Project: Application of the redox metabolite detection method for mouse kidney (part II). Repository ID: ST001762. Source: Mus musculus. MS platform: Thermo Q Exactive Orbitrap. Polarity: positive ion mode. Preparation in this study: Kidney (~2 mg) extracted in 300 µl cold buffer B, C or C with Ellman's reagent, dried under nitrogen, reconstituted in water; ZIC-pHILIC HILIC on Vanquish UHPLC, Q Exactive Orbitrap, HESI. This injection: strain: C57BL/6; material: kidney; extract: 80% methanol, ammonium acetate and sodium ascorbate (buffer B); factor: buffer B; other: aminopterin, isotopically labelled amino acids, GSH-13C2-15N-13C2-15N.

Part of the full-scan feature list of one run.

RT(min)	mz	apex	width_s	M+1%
4.12	236.106	1.2e5	19	-
4.12	234.097	8.2e4	30	-
4.14	372.078	5.0e5	24	-
4.14	290.207	1.9e5	21	-
4.14	371.081	1.5e5	19	-
4.14	194.048	1.0e5	19	-
4.14	135.025	9.5e4	21	-
4.14	180.102	9.4e4	22	-
4.14	312.167	8.2e4	31	-
4.14	73.028	7.0e4	9	-
4.17	276.180	1.1e6	24	15
4.17	269.101	9.6e5	21	-
4.17	262.176	9.1e5	24	13
4.17	186.076	4.2e5	25	-
4.17	346.222	3.4e5	49	24
4.17	245.113	2.0e5	21	-
4.17	479.192	1.9e5	24	-
4.17	199.108	1.8e5	25	-
4.17	252.107	1.4e5	21	-
4.17	877.804	1.3e5	107	-
4.17	208.081	1.1e5	24	-
4.17	175.108	9.3e4	13	-
4.17	747.609	8.4e4	18	-
4.17	151.012	7.5e4	86	-
4.17	192.138	7.3e4	7	-
4.17	89.107	7.1e4	12	-
4.19	273.144	3.0e5	24	-
4.19	318.202	2.7e5	22	-
4.19	138.034	2.6e5	21	-
4.19	294.100	1.9e5	16	-
4.19	251.077	1.9e5	18	-
4.19	878.815	1.5e5	108	-
4.19	432.105	1.4e5	34	-
4.19	848.769	1.4e5	71	-
4.19	296.135	1.3e5	16	-
4.19	132.065	1.3e5	18	-
4.19	249.144	1.1e5	19	-
4.19	226.180	1.1e5	158	-
4.19	851.788	1.0e5	62	-
4.19	291.172	1.0e5	18	-
